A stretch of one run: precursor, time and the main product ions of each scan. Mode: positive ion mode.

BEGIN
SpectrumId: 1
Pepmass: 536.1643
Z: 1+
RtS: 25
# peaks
281.0506 / 100
299.0612 / 65
149.0448 / 50
415.0353 / 20
344.9750 / 18
326.9655 / 18
147.0657 / 16
341.0205 / 13
221.0842 / 9
223.0612 / 8
167.0556 / 6
359.0309 / 6
321.6691 / 5
281.8304 / 5
261.0375 / 5
493.3572 / 5
351.8999 / 4
111.0666 / 4
475.4762 / 4
178.8882 / 4
END

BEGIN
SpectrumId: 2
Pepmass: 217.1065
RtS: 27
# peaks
199.0337 / 100
173.0821 / 95
155.0412 / 88
175.9585 / 35
157.0250 / 29
111.1106 / 21
157.9714 / 15
200.0853 / 11
128.9107 / 9
175.1720 / 7
85.0212 / 6
169.0890 / 6
82.9546 / 5
171.2191 / 4
125.1292 / 4
END

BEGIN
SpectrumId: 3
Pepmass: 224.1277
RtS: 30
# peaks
205.9735 / 100
165.0787 / 64
154.0333 / 48
182.9653 / 40
182.0433 / 32
192.1629 / 32
207.0730 / 30
178.1483 / 20
167.0560 / 18
151.1875 / 16
180.0412 / 14
207.9407 / 13
73.0847 / 13
196.1785 / 12
114.0091 / 11
166.1695 / 10
177.1095 / 8
152.9806 / 7
185.2308 / 6
212.1463 / 6
97.8879 / 6
199.2302 / 6
END

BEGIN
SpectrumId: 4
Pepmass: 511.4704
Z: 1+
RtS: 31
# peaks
311.2272 / 100
329.2390 / 27
493.1837 / 19
494.2361 / 16
128.8401 / 15
502.5933 / 10
503.5639 / 10
110.9324 / 10
113.0276 / 10
225.0968 / 9
326.3770 / 9
146.9414 / 8
425.9431 / 7
404.9017 / 6
427.0535 / 6
467.1126 / 6
489.8906 / 6
411.0920 / 6
125.1687 / 5
430.7268 / 5
458.7396 / 5
451.0242 / 5
END

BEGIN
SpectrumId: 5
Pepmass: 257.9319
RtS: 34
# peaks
241.1182 / 100
216.8600 / 62
239.2081 / 42
215.0988 / 33
199.0689 / 26
240.1433 / 21
234.9320 / 19
229.0630 / 18
230.1378 / 15
213.1319 / 15
132.1056 / 11
203.1295 / 9
126.0178 / 9
157.0278 / 9
215.9357 / 8
159.1131 / 8
129.1645 / 6
188.0022 / 6
62.9724 / 5
94.9914 / 5
END

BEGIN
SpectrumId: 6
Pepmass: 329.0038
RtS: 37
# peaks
252.9714 / 100
250.9223 / 59
174.9793 / 20
176.8958 / 9
292.9823 / 7
189.0211 / 7
209.0475 / 6
96.9335 / 6
220.2417 / 6
255.0657 / 5
312.2348 / 5
252.0687 / 5
269.1431 / 5
266.1211 / 5
END

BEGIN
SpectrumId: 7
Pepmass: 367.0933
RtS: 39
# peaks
309.0325 / 100
340.1271 / 49
349.1427 / 21
350.0482 / 20
307.1581 / 17
325.9241 / 15
190.9774 / 10
283.0384 / 10
123.0384 / 9
209.1077 / 9
197.1220 / 8
265.2216 / 7
348.1999 / 7
247.0077 / 7
257.1546 / 7
323.0081 / 6
195.1629 / 6
117.0112 / 6
128.9739 / 6
237.0798 / 6
341.1364 / 5
337.7817 / 5
END

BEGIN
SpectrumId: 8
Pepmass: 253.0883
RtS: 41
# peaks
235.1091 / 100
216.9802 / 48
193.1189 / 27
195.0447 / 20
211.0009 / 17
176.8871 / 15
207.2386 / 15
236.2385 / 15
197.1698 / 13
175.1036 / 13
124.9734 / 12
109.0690 / 12
139.0613 / 12
169.0352 / 9
151.0898 / 9
84.9230 / 9
104.9819 / 8
121.0330 / 7
98.9516 / 7
134.9729 / 6
141.1659 / 6
107.1002 / 6
END

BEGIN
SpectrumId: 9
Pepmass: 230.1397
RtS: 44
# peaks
213.1447 / 100
212.1194 / 55
194.1605 / 15
141.1327 / 12
159.0255 / 10
111.9769 / 7
155.0527 / 5
202.1742 / 4
END

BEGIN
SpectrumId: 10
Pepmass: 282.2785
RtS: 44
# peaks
265.2437 / 100
247.2899 / 82
264.2017 / 33
184.1254 / 12
266.2447 / 9
128.0609 / 9
97.1255 / 7
198.0967 / 7
156.1617 / 7
109.0712 / 6
114.0701 / 6
177.1500 / 6
240.0066 / 5
175.1955 / 5
222.1614 / 5
226.2298 / 5
251.8939 / 5
240.7264 / 4
181.2226 / 4
END

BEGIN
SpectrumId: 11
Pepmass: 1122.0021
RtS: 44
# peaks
1104.5490 / 100
1020.8062 / 36
913.4871 / 33
1095.4037 / 33
482.2433 / 26
865.9976 / 23
1078.1720 / 14
1094.7233 / 12
417.6813 / 7
559.1798 / 6
858.0295 / 6
392.1739 / 6
END

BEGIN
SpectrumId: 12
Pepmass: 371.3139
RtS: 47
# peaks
259.1591 / 100
128.9468 / 53
353.2685 / 34
355.1472 / 30
147.0725 / 27
111.0618 / 22
241.2015 / 20
286.8538 / 12
329.8972 / 10
329.0770 / 9
288.9417 / 8
312.0765 / 7
311.1253 / 7
221.1164 / 7
327.1745 / 7
354.2058 / 7
125.0007 / 7
239.1584 / 7
264.8472 / 6
146.1863 / 6
283.0497 / 6
260.1285 / 5
END

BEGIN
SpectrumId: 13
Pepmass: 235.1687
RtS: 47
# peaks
217.1368 / 100
193.0052 / 43
206.8051 / 18
177.1335 / 14
135.1672 / 11
159.1484 / 10
128.9433 / 9
193.9297 / 9
139.0485 / 8
132.9876 / 6
95.0183 / 6
205.2334 / 6
163.0697 / 6
191.1840 / 5
120.9395 / 5
218.1377 / 5
116.9314 / 4
END

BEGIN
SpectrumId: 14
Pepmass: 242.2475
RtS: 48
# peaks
225.1886 / 100
224.2157 / 84
197.9207 / 54
206.2164 / 18
200.9346 / 18
214.1385 / 13
198.9396 / 10
169.2061 / 10
156.9395 / 10
181.9524 / 10
213.1772 / 8
153.1662 / 8
168.0786 / 7
207.2053 / 7
209.9164 / 7
155.0428 / 6
188.1476 / 6
85.1210 / 6
183.1193 / 6
144.1288 / 6
74.1084 / 5
219.9576 / 4
END

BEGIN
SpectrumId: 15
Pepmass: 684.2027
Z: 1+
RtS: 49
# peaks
429.1169 / 100
341.1599 / 20
355.1564 / 18
666.0623 / 10
586.6545 / 8
295.0601 / 7
666.7968 / 7
641.9513 / 5
584.3350 / 5
444.9489 / 5
415.1399 / 4
END

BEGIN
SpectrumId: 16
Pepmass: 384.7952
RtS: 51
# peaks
366.8273 / 100
367.4500 / 71
340.8831 / 24
337.3049 / 24
342.9743 / 20
259.2622 / 18
368.2648 / 18
151.0574 / 15
362.8703 / 14
109.0243 / 13
255.1631 / 12
241.1129 / 12
281.0749 / 11
253.0865 / 11
269.1419 / 11
358.9479 / 11
162.8380 / 10
299.9927 / 10
336.2888 / 10
329.1566 / 9
303.0320 / 9
248.2000 / 8
END

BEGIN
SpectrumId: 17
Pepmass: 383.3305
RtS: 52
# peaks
365.3238 / 100
247.2502 / 34
323.0734 / 29
327.3532 / 23
347.3672 / 18
339.0232 / 17
135.0647 / 17
285.0923 / 16
295.1900 / 16
325.0342 / 12
251.1243 / 11
243.1003 / 9
341.8620 / 9
267.3242 / 8
305.2788 / 7
257.1125 / 7
282.7885 / 7
319.8687 / 7
338.3490 / 6
215.0011 / 6
300.8421 / 6
357.0742 / 6
END

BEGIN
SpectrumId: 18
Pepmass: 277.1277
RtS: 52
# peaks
259.1559 / 100
203.0726 / 44
230.9923 / 23
137.0518 / 23
193.1376 / 13
207.2610 / 12
249.1988 / 12
259.9498 / 12
108.9177 / 11
219.1454 / 11
194.2043 / 10
236.0099 / 9
218.0612 / 9
236.8592 / 9
221.1854 / 9
232.8764 / 8
175.1066 / 8
157.0109 / 8
234.1855 / 8
205.0094 / 7
241.0556 / 7
191.1326 / 7
END

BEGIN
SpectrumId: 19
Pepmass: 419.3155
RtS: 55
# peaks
275.1230 / 100
127.0280 / 94
401.1236 / 87
402.1562 / 71
358.8789 / 61
293.1672 / 46
148.9263 / 38
356.2688 / 31
297.2788 / 30
356.9164 / 28
377.0786 / 22
378.9116 / 21
336.8699 / 21
334.8386 / 18
361.0964 / 17
375.1351 / 17
319.0164 / 16
333.8998 / 16
393.0635 / 13
359.9797 / 11
383.1695 / 11
273.7603 / 10
END

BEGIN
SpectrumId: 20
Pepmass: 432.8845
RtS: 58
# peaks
415.2562 / 100
320.9876 / 75
322.9756 / 27
416.3911 / 14
389.0844 / 12
345.2228 / 12
85.0888 / 9
344.2396 / 8
293.1777 / 7
350.9605 / 6
229.2120 / 6
342.1277 / 6
211.1432 / 6
373.0754 / 6
391.7672 / 6
231.2675 / 5
331.9614 / 5
367.0284 / 5
397.3441 / 5
149.0859 / 4
257.2057 / 4
362.1998 / 4
END

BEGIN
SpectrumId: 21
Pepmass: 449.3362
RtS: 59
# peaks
431.2249 / 100
433.1077 / 49
432.1164 / 47
404.9678 / 47
365.0310 / 42
389.1613 / 42
441.0707 / 41
309.2177 / 37
372.9249 / 29
428.9052 / 24
290.1731 / 23
393.2281 / 20
408.9157 / 20
405.9008 / 18
366.9421 / 16
164.9276 / 15
351.3604 / 15
128.9622 / 15
363.9799 / 13
421.9282 / 12
387.0079 / 10
291.1947 / 10
END

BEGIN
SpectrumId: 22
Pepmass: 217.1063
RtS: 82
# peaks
173.1339 / 100
199.1329 / 92
154.9980 / 86
175.9858 / 74
157.0785 / 43
158.0589 / 16
200.1060 / 10
193.9901 / 9
130.1281 / 8
114.9579 / 7
175.2221 / 7
147.0122 / 5
55.0823 / 4
153.1332 / 4
END

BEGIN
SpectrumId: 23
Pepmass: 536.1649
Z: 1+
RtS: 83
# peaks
281.0512 / 100
299.0614 / 79
415.0364 / 53
149.0448 / 48
221.0839 / 19
223.0632 / 15
147.0652 / 13
326.9641 / 12
341.0177 / 12
344.9773 / 11
128.9546 / 8
311.2009 / 7
127.9868 / 7
421.8048 / 6
306.6914 / 6
268.8378 / 5
492.3963 / 5
355.0511 / 5
END

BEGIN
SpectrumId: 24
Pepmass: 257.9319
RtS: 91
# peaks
241.1330 / 100
240.0923 / 77
216.9941 / 65
214.9925 / 36
214.0981 / 23
234.9588 / 23
88.0947 / 17
199.0669 / 14
213.1039 / 12
230.0122 / 12
168.0497 / 10
222.1602 / 10
195.1649 / 9
216.1516 / 9
127.1569 / 8
196.9729 / 7
143.0071 / 5
END

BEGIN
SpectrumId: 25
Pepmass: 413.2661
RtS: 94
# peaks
269.2130 / 100
396.0534 / 99
301.1012 / 96
255.1861 / 78
386.9540 / 78
352.8134 / 60
110.9711 / 42
129.0148 / 40
284.3021 / 40
188.9351 / 39
331.8531 / 38
327.9947 / 35
283.1255 / 35
328.8716 / 33
354.2213 / 32
355.1307 / 31
395.0549 / 29
273.0948 / 28
235.1732 / 27
396.8419 / 26
197.0498 / 26
290.0957 / 26
END

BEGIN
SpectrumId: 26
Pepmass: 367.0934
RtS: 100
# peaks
309.0303 / 100
340.0629 / 36
282.0563 / 8
233.2198 / 8
323.7125 / 6
137.1755 / 6
310.0111 / 5
285.0560 / 5
123.1275 / 5
249.0916 / 5
254.1138 / 4
END

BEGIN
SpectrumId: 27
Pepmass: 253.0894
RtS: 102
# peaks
235.1626 / 100
217.2515 / 27
236.0799 / 14
192.9621 / 14
211.0424 / 13
195.0252 / 12
59.0439 / 10
207.2374 / 9
175.0131 / 9
177.0391 / 8
155.1521 / 8
113.0807 / 7
212.0743 / 5
225.1352 / 5
194.1252 / 4
133.8548 / 4
165.1979 / 4
170.9502 / 4
END

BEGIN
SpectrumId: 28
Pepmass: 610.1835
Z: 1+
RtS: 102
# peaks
355.0694 / 100
221.0842 / 31
285.0099 / 20
281.0515 / 16
400.9846 / 14
267.0007 / 10
239.0946 / 10
149.0443 / 9
299.0593 / 7
487.1134 / 7
106.0680 / 6
285.7731 / 6
158.1841 / 6
491.4223 / 6
371.4582 / 6
391.2246 / 6
606.1718 / 5
451.1250 / 5
165.8910 / 5
END

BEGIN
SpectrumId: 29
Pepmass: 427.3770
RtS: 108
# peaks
269.1636 / 100
287.1923 / 20
315.3576 / 14
128.9084 / 12
185.1256 / 11
409.1393 / 8
111.0444 / 7
203.0714 / 6
END

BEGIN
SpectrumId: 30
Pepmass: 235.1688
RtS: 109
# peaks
217.1571 / 100
217.9044 / 18
207.2020 / 18
194.1092 / 17
179.0917 / 16
147.0364 / 15
123.1179 / 14
177.1662 / 12
173.1717 / 10
128.9480 / 9
161.0844 / 8
163.1928 / 8
113.1033 / 8
203.1958 / 7
175.0782 / 5
165.0278 / 5
189.0192 / 5
153.1807 / 4
END

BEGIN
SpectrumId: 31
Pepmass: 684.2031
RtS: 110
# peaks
429.1273 / 100
355.1613 / 14
445.1306 / 12
341.1305 / 10
666.6238 / 9
665.7994 / 8
657.8132 / 7
654.6675 / 6
647.7528 / 5
490.7596 / 5
641.1581 / 5
564.8470 / 4
667.6611 / 4
END

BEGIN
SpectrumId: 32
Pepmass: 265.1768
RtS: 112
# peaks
206.1010 / 100
247.1008 / 60
207.1266 / 12
223.0647 / 10
181.1686 / 7
149.0486 / 6
139.0955 / 4
219.1343 / 4
167.2156 / 4
163.1573 / 4
END

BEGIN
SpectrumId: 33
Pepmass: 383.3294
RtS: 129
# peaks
365.1086 / 100
322.9160 / 62
327.0630 / 36
163.1059 / 24
366.1875 / 22
247.2992 / 22
340.9616 / 20
340.2102 / 18
348.2366 / 17
363.9451 / 17
253.3017 / 17
357.9752 / 17
297.2584 / 15
337.1136 / 14
232.0280 / 13
309.2744 / 13
376.4231 / 13
269.1360 / 12
324.0244 / 10
173.1028 / 10
239.2591 / 10
257.1983 / 9
END

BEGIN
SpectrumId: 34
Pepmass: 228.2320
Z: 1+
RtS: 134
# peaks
211.2271 / 100
210.1518 / 97
193.1632 / 46
192.2218 / 24
101.9971 / 24
128.1361 / 18
116.0518 / 16
165.0294 / 16
149.0857 / 15
170.0527 / 15
170.9998 / 13
185.1828 / 13
185.9931 / 9
130.0383 / 9
154.9003 / 8
175.1556 / 7
199.0728 / 7
END

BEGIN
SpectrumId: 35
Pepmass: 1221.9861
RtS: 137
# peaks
1201.8578 / 100
1203.6493 / 11
1204.2539 / 7
END

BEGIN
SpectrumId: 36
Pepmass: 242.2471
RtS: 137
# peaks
225.1273 / 100
197.8956 / 63
224.1860 / 52
165.0800 / 36
201.0144 / 23
184.1025 / 21
199.0305 / 19
206.1446 / 17
156.8368 / 10
200.2038 / 10
164.1625 / 9
226.2606 / 9
197.2103 / 9
214.1902 / 8
210.9597 / 8
169.0889 / 7
236.9619 / 7
104.9792 / 6
137.0663 / 5
207.0719 / 5
95.1004 / 4
182.9285 / 4
END

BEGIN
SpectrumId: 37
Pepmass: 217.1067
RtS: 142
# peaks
173.0670 / 100
199.1384 / 83
155.0245 / 78
176.0518 / 57
157.0843 / 19
158.0789 / 19
193.9704 / 12
129.0423 / 9
121.0308 / 8
175.1304 / 8
161.1486 / 6
115.0475 / 6
END

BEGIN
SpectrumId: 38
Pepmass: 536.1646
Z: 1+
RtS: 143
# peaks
281.0510 / 100
299.0616 / 65
415.0363 / 48
149.0447 / 43
147.0655 / 22
341.0174 / 15
221.0840 / 13
359.0261 / 11
326.9636 / 11
344.9736 / 11
223.0636 / 8
167.0546 / 6
500.4667 / 5
319.2469 / 5
471.2700 / 5
110.0694 / 5
334.1633 / 5
105.0912 / 5
378.8365 / 5
95.0305 / 5
196.9848 / 5
238.1234 / 4
END

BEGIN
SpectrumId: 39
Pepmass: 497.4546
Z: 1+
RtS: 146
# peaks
311.3854 / 100
479.8655 / 79
453.0853 / 69
436.9413 / 66
479.1111 / 60
315.2187 / 50
297.1929 / 38
470.9167 / 28
391.9738 / 24
424.6586 / 23
412.0101 / 22
461.1204 / 22
481.1713 / 22
217.0055 / 19
365.0732 / 18
327.8710 / 18
350.8313 / 17
438.3554 / 17
338.9678 / 16
455.0733 / 14
165.1156 / 12
321.3722 / 11
END

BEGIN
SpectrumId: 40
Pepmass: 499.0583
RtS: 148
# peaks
480.9173 / 100
439.0889 / 46
472.9369 / 36
476.8813 / 29
482.6780 / 20
193.1100 / 20
462.0522 / 15
358.2099 / 15
481.8578 / 14
359.2132 / 14
456.8895 / 13
293.0774 / 12
311.3250 / 11
455.1229 / 10
417.0302 / 10
263.1111 / 10
413.2169 / 10
298.2388 / 9
371.1485 / 9
415.0748 / 9
457.8873 / 9
366.0076 / 9
END

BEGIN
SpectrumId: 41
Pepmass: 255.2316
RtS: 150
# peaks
237.1429 / 100
219.2016 / 19
195.0873 / 15
185.1372 / 8
211.9794 / 8
238.1823 / 6
167.1085 / 6
134.9576 / 5
139.0031 / 4
209.1203 / 4
201.1683 / 4
END

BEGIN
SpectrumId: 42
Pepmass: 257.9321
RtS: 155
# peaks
239.9394 / 100
240.9982 / 67
216.9920 / 46
230.0342 / 18
103.0156 / 17
167.0896 / 17
129.0900 / 17
173.0975 / 17
172.1552 / 15
198.0089 / 14
183.2099 / 14
160.1541 / 12
203.1369 / 12
241.8905 / 9
84.9992 / 8
146.1755 / 7
204.1101 / 6
158.0107 / 6
156.0379 / 6
197.0670 / 6
169.0770 / 4
END

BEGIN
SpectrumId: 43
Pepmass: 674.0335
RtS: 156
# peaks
656.5129 / 100
562.1661 / 65
471.0215 / 51
639.2985 / 33
657.6940 / 32
440.1037 / 32
576.3409 / 32
595.0312 / 27
383.3375 / 24
534.8308 / 24
593.9724 / 24
338.2870 / 22
590.2838 / 20
591.6750 / 20
638.2905 / 19
400.9186 / 15
369.1057 / 13
529.8919 / 13
636.9786 / 13
462.2604 / 12
434.1873 / 11
576.9644 / 9
END

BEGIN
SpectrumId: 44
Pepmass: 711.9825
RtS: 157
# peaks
676.0445 / 100
477.0249 / 66
493.0162 / 58
588.0839 / 57
694.2836 / 56
658.1786 / 52
695.1569 / 39
427.1076 / 34
363.0360 / 27
509.1791 / 21
578.1992 / 19
346.8397 / 19
667.1452 / 16
526.7679 / 15
459.3680 / 15
614.0597 / 14
678.8926 / 13
475.7620 / 12
608.1923 / 12
599.1325 / 12
444.1910 / 12
676.7238 / 12
END

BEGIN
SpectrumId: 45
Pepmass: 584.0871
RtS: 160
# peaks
535.5574 / 100
575.4988 / 90
566.3588 / 83
566.9843 / 66
432.8616 / 52
524.0319 / 48
486.0531 / 46
328.8720 / 44
396.3135 / 43
503.9780 / 41
473.8868 / 40
531.7377 / 31
423.9790 / 29
269.7874 / 27
540.4604 / 26
538.3881 / 23
367.3269 / 21
524.7212 / 19
541.1279 / 18
567.7160 / 16
464.3782 / 16
548.2893 / 14
END

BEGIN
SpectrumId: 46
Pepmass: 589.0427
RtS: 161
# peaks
427.0622 / 100
571.2091 / 55
572.1790 / 45
580.6930 / 19
491.2956 / 13
457.0843 / 12
577.6568 / 11
301.1416 / 9
454.7877 / 8
518.7284 / 7
449.2267 / 7
536.8406 / 7
447.3858 / 7
502.1686 / 6
460.9035 / 5
331.1003 / 5
545.6331 / 5
458.4330 / 5
470.6609 / 5
553.3981 / 4
249.2480 / 4
460.0545 / 4
END

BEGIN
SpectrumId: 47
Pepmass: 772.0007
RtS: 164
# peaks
754.5287 / 100
505.3715 / 54
673.8764 / 41
369.1431 / 39
504.3589 / 31
407.2452 / 24
753.6149 / 24
221.1263 / 23
723.2725 / 23
568.8115 / 18
652.3796 / 17
699.1596 / 16
506.5275 / 16
724.3159 / 15
483.3732 / 13
503.2839 / 13
760.2231 / 12
728.4046 / 12
727.4032 / 12
464.1390 / 12
674.7303 / 12
266.9713 / 11
END

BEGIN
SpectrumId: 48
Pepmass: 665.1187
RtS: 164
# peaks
648.3871 / 100
630.3417 / 43
647.5485 / 19
525.1241 / 14
543.1258 / 13
542.1632 / 10
608.4202 / 9
609.4781 / 9
629.4701 / 8
216.9008 / 4
END

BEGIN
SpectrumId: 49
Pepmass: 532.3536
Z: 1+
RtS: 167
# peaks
375.1720 / 100
431.2341 / 87
487.2971 / 32
532.3552 / 6
END

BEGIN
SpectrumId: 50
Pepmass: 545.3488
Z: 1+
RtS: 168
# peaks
527.4300 / 100
528.3640 / 35
536.2993 / 15
192.0491 / 14
537.0057 / 14
488.2938 / 13
385.3291 / 12
526.2985 / 10
534.3807 / 10
510.5009 / 9
440.2426 / 8
501.2558 / 8
314.1237 / 8
489.2338 / 7
483.4214 / 7
487.3849 / 7
193.1384 / 6
210.1320 / 6
351.2957 / 6
386.2519 / 6
472.2426 / 5
407.1655 / 5
END

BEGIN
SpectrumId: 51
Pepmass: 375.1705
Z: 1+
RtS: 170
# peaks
319.1092 / 100
375.1721 / 59
263.0468 / 45
END

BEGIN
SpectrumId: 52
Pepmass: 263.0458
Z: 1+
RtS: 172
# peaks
245.1512 / 100
244.1229 / 49
217.2244 / 19
216.0573 / 16
235.1246 / 14
123.1364 / 12
205.1463 / 12
127.9790 / 11
246.1399 / 11
183.1399 / 10
203.1362 / 9
220.0356 / 8
163.1678 / 8
177.2109 / 8
151.1073 / 7
221.2153 / 7
218.2197 / 6
202.2021 / 6
207.1712 / 6
95.1142 / 5
227.0909 / 5
219.1832 / 5
END

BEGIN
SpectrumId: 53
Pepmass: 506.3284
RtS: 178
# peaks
377.1779 / 100
376.1752 / 67
433.2407 / 53
489.3031 / 16
432.2388 / 14
375.1738 / 11
321.1145 / 10
320.1144 / 8
133.0862 / 4
END

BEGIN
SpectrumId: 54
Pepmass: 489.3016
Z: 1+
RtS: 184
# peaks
377.1779 / 100
376.1752 / 68
320.1119 / 41
321.1151 / 40
319.1089 / 15
133.0859 / 10
375.1727 / 9
264.0508 / 8
265.0532 / 4
END

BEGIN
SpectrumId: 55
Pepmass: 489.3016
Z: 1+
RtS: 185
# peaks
433.2695 / 100
432.3040 / 30
377.1895 / 16
480.7917 / 11
376.1797 / 9
471.3481 / 5
472.3508 / 4
END

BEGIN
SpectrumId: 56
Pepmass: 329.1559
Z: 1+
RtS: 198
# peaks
255.1136 / 100
197.0692 / 35
195.0741 / 33
136.9766 / 27
181.0693 / 20
183.0270 / 18
122.9197 / 16
247.1030 / 8
269.1562 / 5
239.1477 / 4
237.1397 / 4
END

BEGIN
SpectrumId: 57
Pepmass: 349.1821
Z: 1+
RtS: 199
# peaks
267.0006 / 100
139.9557 / 77
184.9360 / 64
226.9227 / 50
331.2734 / 32
291.1127 / 24
261.1780 / 18
289.1302 / 15
317.2470 / 12
128.8857 / 12
224.1946 / 11
313.1928 / 9
222.0563 / 9
209.1371 / 9
210.0775 / 9
272.9987 / 8
283.0827 / 7
221.1953 / 7
207.1551 / 7
247.0748 / 6
223.1406 / 6
279.2751 / 6
END

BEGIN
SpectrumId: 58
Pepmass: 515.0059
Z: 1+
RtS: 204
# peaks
498.1506 / 100
471.0728 / 91
497.1405 / 75
455.4183 / 72
441.3395 / 54
377.0082 / 51
311.3024 / 45
404.1901 / 42
383.3009 / 35
432.4629 / 35
397.3137 / 30
309.2969 / 26
399.6779 / 26
427.3701 / 26
361.1873 / 24
219.2510 / 24
362.1464 / 23
381.2512 / 22
376.1327 / 22
325.3204 / 22
506.1420 / 21
433.2868 / 21
END

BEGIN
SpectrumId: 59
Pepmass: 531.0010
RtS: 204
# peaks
128.9533 / 100
133.0859 / 66
295.1073 / 29
342.3694 / 28
232.1031 / 26
273.8113 / 25
135.0139 / 25
266.7859 / 24
403.8363 / 24
504.7845 / 22
261.8561 / 22
107.0883 / 22
266.2542 / 21
END

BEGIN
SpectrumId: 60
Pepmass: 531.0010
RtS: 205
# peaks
513.2659 / 100
446.2352 / 64
514.2691 / 47
487.2759 / 43
265.2243 / 41
275.2232 / 39
512.4117 / 27
496.4861 / 25
471.3615 / 24
443.4464 / 23
285.1411 / 20
231.2340 / 19
469.3569 / 18
299.2699 / 18
392.0080 / 17
162.0753 / 16
411.2560 / 16
433.1532 / 15
378.1509 / 15
369.4308 / 14
171.1192 / 14
376.2238 / 14
END

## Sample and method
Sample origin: Homo sapiens
Acquired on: LTQ Orbitrap Velos
Study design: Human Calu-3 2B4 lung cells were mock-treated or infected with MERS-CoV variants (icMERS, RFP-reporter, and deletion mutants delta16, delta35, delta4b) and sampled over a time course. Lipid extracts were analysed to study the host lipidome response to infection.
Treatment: MERS-CoV delta35 mutant infection
Method: lipidomics, positive mode
Material: Calu-3 2B4 cells
Time: 7 hours
Data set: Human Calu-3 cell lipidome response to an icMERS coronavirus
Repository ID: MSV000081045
